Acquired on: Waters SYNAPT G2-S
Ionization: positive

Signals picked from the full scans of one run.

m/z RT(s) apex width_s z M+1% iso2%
255.172 605 3.4e2 2 - - -
148.014 606 3.5e2 1 - - -
435.237 606 3.1e2 1 - - -
433.254 607 3.2e2 3 - - -
149.008 607 3.3e2 1 - - -
478.260 608 3.2e2 2 - - -
254.164 608 3.5e2 5 - - -
479.245 608 3.4e2 2 - - -
434.229 609 5.1e2 1 - - -
165.022 609 5.1e2 24 - - -
434.243 609 4.7e2 6 - - -
478.264 609 3.2e2 2 - - -
449.233 610 6.0e2 4 - - -
260.162 610 4.7e2 1 - - -
279.094 611 3.8e2 5 - - -
408.227 612 3.6e2 4 - - -
393.207 614 4.1e2 4 - - -
493.259 615 4.7e2 9 1 26 13
260.164 615 3.4e2 4 - - -
464.249 615 3.2e2 1 - - -
302.195 615 5.4e2 1 - - -
257.187 617 3.2e2 2 - - -
255.172 617 4.1e2 1 - - -
418.237 617 3.9e2 2 - - -
450.234 617 3.4e2 2 - - -
260.164 617 3.0e2 2 - - -
408.217 618 5.6e2 1 - - -
268.664 618 3.6e2 2 - - -
98.976 618 5.0e2 2 - - -
434.230 618 4.0e2 1 - - -
257.187 619 3.9e2 5 - - -
489.273 619 3.1e2 2 - - -
479.238 619 3.1e2 2 - - -
493.262 621 5.6e2 2 - - -
408.219 622 5.1e2 2 - - -
434.229 622 3.1e2 2 - - -
262.163 622 5.1e2 2 - - -
535.317 622 3.0e2 2 - - -
409.222 622 3.6e2 1 - - -
433.255 622 3.5e2 2 - - -
418.238 623 3.3e2 2 - - -
493.258 624 6.1e2 1 - - -
448.246 624 3.9e2 6 - - -
434.242 624 3.9e2 2 - - -
255.169 624 3.1e2 1 - - -
262.161 624 3.5e2 5 - - -
268.160 625 4.1e2 3 - - -
254.164 625 3.7e2 2 - - -
149.009 625 3.0e2 6 - - -
346.223 625 3.5e2 8 - - -
434.233 625 6.1e2 5 1 45 -
479.239 625 3.3e2 3 - - -
213.160 627 3.0e2 4 - - -
393.206 628 3.6e2 5 - - -
393.201 629 3.2e2 4 - - -
434.241 629 4.0e2 2 - - -
268.163 629 5.4e2 1 - - -
98.977 630 4.7e2 2 - - -
433.257 630 3.5e2 1 - - -
489.275 631 3.5e2 3 1 27 -
535.315 632 4.3e2 3 - - -
353.195 632 3.0e2 3 - - -
408.217 632 5.1e2 1 - - -
478.265 633 4.5e2 1 - - -
349.181 633 3.0e2 1 - - -
148.013 633 5.7e2 17 - - -
448.247 634 5.4e2 6 - - -
254.165 634 3.9e2 2 - - -
355.127 634 5.4e2 1 - - -
230.052 634 5.1e2 3 - - -
479.247 635 3.2e2 2 - - -
434.229 635 4.1e2 2 - - -
306.138 635 3.2e2 3 - - -
433.256 635 3.4e2 1 - - -
434.243 635 3.9e2 1 - - -
230.049 636 3.4e2 1 - - -
268.161 636 3.3e2 1 - - -
418.236 636 3.6e2 3 1 26 -
257.186 637 3.1e2 2 - - -
238.637 637 4.0e2 1 - - -
433.252 637 3.7e2 3 - - -
231.636 638 4.4e2 6 2 24 -
231.049 638 4.0e2 1 - - -
230.056 642 3.6e2 2 - - -
417.102 642 3.2e2 2 - - -
393.207 642 4.1e2 2 - - -
479.243 642 3.5e2 5 1 31 -
230.052 643 5.4e2 3 - - -
349.180 643 3.5e2 3 - - -
165.024 644 3.3e2 2 - - -
449.242 644 3.2e2 2 - - -
268.163 644 5.6e2 4 - - -
291.134 645 3.6e2 1 - - -
535.316 645 3.4e2 3 - - -
303.071 645 3.2e2 2 - - -
423.252 645 3.1e2 2 - - -
448.251 645 5.0e2 3 - - -
433.255 646 3.3e2 3 - - -
478.269 647 4.3e2 2 - - -
535.316 647 3.2e2 1 - - -
493.262 647 4.6e2 2 - - -
355.127 647 4.2e2 3 - - -
238.137 648 3.9e2 2 - - -
388.179 649 3.8e2 1 - - -
260.165 650 3.5e2 1 2 26 -
148.013 650 5.2e2 6 - - -
353.193 650 3.1e2 1 - - -
268.162 651 5.9e2 3 - - -
451.248 652 3.9e2 5 1 29 -
397.282 654 3.0e2 3 - - -
352.202 654 4.6e2 2 - - -
479.243 655 4.3e2 2 - - -
535.317 655 3.8e2 2 - - -
148.013 656 6.1e2 4 - - -
409.222 656 3.0e2 2 - - -
418.236 656 3.7e2 3 - - -
306.137 659 4.4e2 4 - - -
353.195 659 3.1e2 1 - - -
435.237 659 3.2e2 1 - - -
268.164 660 3.3e2 2 - - -
478.267 660 4.8e2 6 - - -
98.976 661 4.5e2 4 - - -
451.243 661 3.5e2 3 - - -
255.171 661 3.0e2 2 - - -
450.238 661 4.1e2 2 - - -
434.228 661 4.0e2 2 - - -
257.186 661 3.1e2 4 - - -
254.165 662 4.6e2 3 - - -
230.051 662 3.7e2 3 - - -
230.053 662 4.6e2 6 1 23 -
231.636 662 3.4e2 3 - - -
393.207 662 3.3e2 2 - - -
479.245 664 3.2e2 4 - - -
268.164 664 4.2e2 1 - - -
478.262 665 4.5e2 1 - - -
418.235 665 3.7e2 5 - - -
148.013 665 3.8e2 3 - - -
279.095 667 3.3e2 5 - - -
434.231 667 3.8e2 4 - - -
408.214 667 3.0e2 4 - - -
327.202 668 3.8e2 2 - - -
353.193 668 3.1e2 5 - - -
344.208 668 3.4e2 3 - - -
418.237 669 5.5e2 1 - - -
478.267 669 5.4e2 5 - - -
257.187 669 3.0e2 4 - - -
237.636 669 5.7e2 6 - - -
260.165 670 3.5e2 4 - - -
489.272 670 4.7e2 4 - - -
479.265 671 3.6e2 2 - - -
165.022 672 5.3e2 3 - - -
423.252 672 3.1e2 5 - - -
450.232 672 3.0e2 2 - - -
464.248 672 3.2e2 1 - - -
148.014 673 3.2e2 2 - - -
353.199 673 3.2e2 1 - - -
302.689 673 3.0e2 2 - - -
213.159 673 3.9e2 2 - - -
353.193 674 3.7e2 2 - - -
464.252 674 3.3e2 1 - - -
306.137 675 4.0e2 6 - - -
433.262 675 3.9e2 2 - - -
409.222 675 3.8e2 5 - - -
451.244 676 3.2e2 2 - - -
478.267 676 4.2e2 4 - - -
448.247 676 6.0e2 5 - - -
306.136 677 3.0e2 1 - - -
213.160 678 3.9e2 2 - - -
451.249 678 3.5e2 1 - - -
355.133 678 4.7e2 3 - - -
409.221 678 3.4e2 4 - - -
388.180 678 3.7e2 3 - - -
230.052 679 5.4e2 16 - - -
231.636 679 4.1e2 5 - - -
306.138 679 3.2e2 5 - - -
254.165 680 4.6e2 9 - - -
255.172 680 3.5e2 3 - - -
279.094 682 5.2e2 5 - - -
349.180 683 3.6e2 3 - - -
270.219 683 3.0e2 1 - - -
464.251 683 3.6e2 2 - - -
397.281 684 3.1e2 1 - - -
451.247 684 4.4e2 1 - - -
254.163 685 4.8e2 5 - - -
255.168 685 3.2e2 1 - - -
306.138 686 4.1e2 2 - - -
355.129 686 4.6e2 4 - - -
409.223 686 3.6e2 3 - - -
230.053 686 4.6e2 4 - - -
408.229 686 4.1e2 1 - - -
433.262 686 3.4e2 1 - - -
260.166 687 5.2e2 2 2 27 -
213.160 687 4.6e2 3 - - -
478.269 687 3.0e2 2 - - -
262.163 688 3.0e2 2 - - -
349.179 688 3.9e2 3 - - -
168.619 688 3.0e2 1 - - -
451.247 689 4.4e2 1 - - -
489.276 689 3.9e2 5 - - -
325.197 689 5.0e2 2 2 36 -
435.235 689 3.5e2 2 - - -
409.225 689 3.2e2 3 - - -
433.257 689 4.4e2 2 - - -
353.195 689 3.0e2 7 - - -
270.219 691 3.3e2 4 - - -
387.195 691 3.0e2 4 - - -
435.236 691 3.5e2 1 - - -
464.253 692 3.8e2 4 - - -
409.221 694 3.0e2 6 - - -
423.255 695 3.0e2 1 - - -
325.198 695 4.3e2 1 - - -
213.160 695 4.4e2 2 - - -
479.241 696 3.6e2 3 - - -
464.250 696 4.1e2 1 - - -
418.238 696 4.8e2 10 - - -
317.200 696 3.0e2 1 - - -
450.236 696 4.9e2 2 - - -
148.012 696 4.5e2 2 - - -
489.272 696 4.8e2 3 - - -
423.252 696 3.9e2 2 - - -
303.070 696 3.0e2 8 - - -
255.172 697 3.1e2 3 - - -
230.053 698 4.2e2 3 - - -
409.230 699 3.2e2 1 - - -
165.022 700 4.7e2 1 - - -
423.249 700 3.8e2 2 - - -
148.015 700 3.8e2 1 - - -
260.164 700 3.4e2 2 2 37 -
237.636 701 4.0e2 3 - - -
279.094 701 4.2e2 1 - - -
489.269 701 3.4e2 5 - - -
148.012 702 4.2e2 2 - - -
433.257 702 4.2e2 5 - - -
355.133 703 4.2e2 3 - - -
306.137 703 3.7e2 3 - - -
254.667 703 3.0e2 1 - - -
260.167 703 3.9e2 2 - - -
325.196 703 3.6e2 1 - - -
231.635 703 3.6e2 2 - - -
355.128 704 4.0e2 3 - - -
489.274 704 4.6e2 2 - - -
464.249 704 3.6e2 4 - - -
475.245 705 3.1e2 3 - - -
434.252 705 3.2e2 5 - - -
298.109 705 3.2e2 5 - - -
148.008 705 3.0e2 3 - - -
254.164 707 5.6e2 3 - - -
230.049 707 3.1e2 3 - - -
435.238 708 3.6e2 1 - - -
434.228 708 5.4e2 3 - - -
230.053 708 5.1e2 8 - - -
304.190 708 3.1e2 1 - - -
255.171 708 3.6e2 3 - - -
306.137 708 3.3e2 3 - - -
168.619 709 3.9e2 2 - - -
397.280 710 4.2e2 6 - - -
272.166 710 3.0e2 2 - - -
165.022 710 3.2e2 2 - - -
260.165 710 4.3e2 2 - - -
464.249 711 4.8e2 3 - - -
433.258 711 4.5e2 4 - - -
409.222 711 3.3e2 2 - - -
434.231 711 5.5e2 2 - - -
450.234 711 4.6e2 2 - - -
349.183 711 3.6e2 2 - - -
245.665 711 3.3e2 2 - - -
303.071 712 3.2e2 3 - - -
255.166 713 3.1e2 1 - - -
493.263 714 3.9e2 2 1 25 -
408.227 714 3.6e2 2 - - -
409.221 714 3.3e2 2 - - -
448.252 714 5.1e2 2 - - -
237.638 715 5.2e2 1 - - -
434.228 715 3.8e2 2 - - -
534.284 715 3.8e2 1 - - -
304.190 715 3.3e2 2 - - -
450.238 715 3.1e2 3 - - -
165.022 715 5.7e2 1 - - -
69.034 715 5.0e2 3 - - -
408.215 716 3.3e2 3 - - -
489.273 717 4.6e2 3 - - -
423.250 717 4.1e2 2 - - -
349.180 718 3.1e2 1 - - -
255.171 720 3.0e2 4 - - -
489.276 720 4.5e2 4 - - -
418.238 721 5.8e2 1 - - -
237.636 721 4.8e2 2 - - -
213.160 721 5.9e2 17 - - -
408.228 721 3.0e2 1 - - -
464.251 722 4.1e2 7 - - -
478.261 722 4.1e2 5 - - -
98.976 722 4.6e2 5 - - -
325.196 722 4.3e2 2 - - -
562.315 722 3.2e2 1 - - -
111.093 722 3.0e2 1 - - -
230.053 723 3.6e2 7 - - -
489.269 723 3.9e2 3 - - -
231.636 723 3.3e2 2 - - -
255.171 724 3.5e2 2 - - -
352.198 725 5.5e2 6 - - -
260.167 725 3.8e2 1 - - -
303.069 725 3.1e2 3 - - -
435.237 726 3.3e2 6 1 27 -
270.219 726 3.3e2 3 - - -
507.323 726 3.1e2 3 - - -
433.256 727 5.5e2 3 - - -
449.251 727 3.1e2 2 - - -
148.013 727 3.5e2 4 - - -
494.259 727 3.4e2 2 1 35 -
255.171 727 3.6e2 3 - - -
433.262 728 3.9e2 1 - - -
435.241 728 3.8e2 2 - - -
231.635 728 4.4e2 2 - - -
408.217 729 3.3e2 3 - - -
423.252 729 4.9e2 2 - - -
230.053 729 3.4e2 6 - - -
303.070 729 3.4e2 1 - - -
388.179 730 3.2e2 2 - - -
534.285 730 3.3e2 1 - - -
69.034 730 4.8e2 1 - - -
298.109 731 3.0e2 4 - - -
423.250 731 5.0e2 1 - - -
231.636 731 4.3e2 3 - - -
255.169 732 3.7e2 2 - - -
479.266 733 3.1e2 1 - - -
165.022 734 3.7e2 3 - - -
352.201 735 5.3e2 1 - - -
494.263 735 4.0e2 2 - - -
279.092 735 3.9e2 1 - - -
381.287 735 3.1e2 3 - - -
230.056 735 3.0e2 1 - - -
476.279 735 3.0e2 2 - - -
318.187 735 3.1e2 2 - - -
451.244 736 3.7e2 2 - - -
450.233 736 3.0e2 7 - - -
408.223 736 5.1e2 1 - - -
302.196 737 3.0e2 2 - - -
450.237 737 3.7e2 1 - - -
479.260 737 3.0e2 3 - - -
434.244 737 5.2e2 1 - - -
237.636 737 3.9e2 12 - - -
148.012 738 3.1e2 1 - - -
475.253 738 3.0e2 1 - - -
168.618 739 3.0e2 2 - - -
161.027 740 5.0e2 5 - - -
352.198 740 4.4e2 5 - - -
268.161 740 3.1e2 1 - - -
448.244 740 3.9e2 2 - - -
389.210 741 3.6e2 1 - - -
260.167 741 3.9e2 2 - - -
371.228 741 4.1e2 2 1 22 -
388.258 741 3.1e2 2 - - -
435.238 741 4.5e2 4 - - -
494.259 741 3.1e2 2 - - -
388.254 742 3.5e2 1 - - -
271.203 742 3.1e2 2 - - -
254.164 742 5.7e2 8 - - -
434.247 743 4.6e2 2 - - -
397.282 743 4.7e2 5 - - -
304.191 743 3.0e2 1 - - -
273.664 743 3.1e2 4 - - -
303.069 743 3.1e2 2 - - -
507.321 744 3.6e2 5 - - -
231.635 744 3.3e2 3 - - -
489.272 744 5.5e2 7 1 36 -
294.667 744 3.4e2 4 - - -
389.211 744 4.3e2 4 - - -
317.200 744 3.7e2 3 - - -
432.210 744 3.0e2 3 - - -
270.218 747 4.2e2 1 - - -
279.094 747 4.0e2 11 - - -
237.636 747 3.2e2 4 - - -
69.034 748 3.8e2 2 - - -
418.238 748 5.5e2 5 - - -
260.163 748 4.6e2 3 - - -
408.221 748 4.1e2 1 - - -
434.231 749 5.3e2 2 - - -
434.247 749 4.4e2 2 - - -
336.228 749 3.6e2 1 - - -
489.274 749 5.5e2 3 - - -
349.180 749 3.0e2 1 - - -
408.224 749 4.6e2 1 - - -
448.248 749 5.9e2 3 - - -
213.161 749 4.9e2 3 - - -
325.196 750 4.1e2 5 - - -
534.289 750 4.5e2 1 - - -
435.250 750 3.3e2 7 - - -
464.251 750 4.9e2 3 - - -
434.252 750 3.1e2 2 - - -
260.166 751 5.1e2 2 - - -
237.635 751 4.2e2 1 - - -
304.191 751 3.8e2 2 - - -
352.198 751 3.4e2 9 - - -
298.107 751 3.1e2 3 - - -
435.235 751 3.8e2 1 - - -
408.221 752 3.9e2 3 - - -
254.164 753 6.0e2 6 - - -
389.211 753 4.3e2 5 - - -
494.263 753 3.1e2 1 - - -
423.254 753 4.4e2 5 - - -
